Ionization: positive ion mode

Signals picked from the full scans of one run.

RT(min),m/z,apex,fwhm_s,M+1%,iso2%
6.63,262.852,5.6e0,3,-,-
6.65,111.523,7.9e0,2,-,-
6.66,159.964,1.4e1,6,-,-
6.66,114.974,1.1e1,5,-,-
6.66,127.969,7.1e0,4,-,-
6.66,171.994,1.5e1,4,-,-
6.67,126.956,8.1e0,4,-,-
6.67,121.964,3.0e0,5,-,-
6.68,102.088,7.4e0,7,-,-
6.69,176.974,6.1e0,4,-,-
6.69,223.075,2.0e0,3,-,-
6.70,241.891,1.8e1,7,22,-
6.70,127.973,6.1e0,5,-,-
6.71,115.966,2.1e1,21,-,-
6.71,138.991,5.5e0,4,-,-
6.73,124.961,5.1e0,5,-,-
6.74,110.017,2.0e1,6,-,-
6.75,169.975,1.9e1,10,-,-
6.75,171.991,1.4e1,8,-,-
6.75,129.946,3.0e0,3,-,-
6.75,331.102,2.0e0,4,-,-
6.76,138.973,7.1e0,5,-,-
6.77,112.962,1.3e1,7,-,-
6.77,102.010,7.1e0,4,-,-
6.77,1507.416,2.0e0,6,-,-
6.77,183.977,6.1e0,3,-,-
6.77,131.972,3.0e0,4,-,-
6.78,149.022,4.1e0,4,-,-
6.79,154.985,1.8e1,5,-,-
6.80,117.966,8.1e0,3,-,-
6.82,145.931,1.3e1,5,-,-
6.82,114.972,1.3e1,3,-,-
6.82,792.283,3.0e0,3,-,-
6.82,356.125,2.0e0,4,-,-
6.84,112.016,3.6e1,17,-,-
6.84,111.522,1.3e1,10,-,-
6.85,199.986,8.1e0,5,-,-
6.85,129.043,2.0e0,4,-,-
6.86,158.003,1.6e1,11,-,-
6.86,146.973,4.1e0,5,-,-
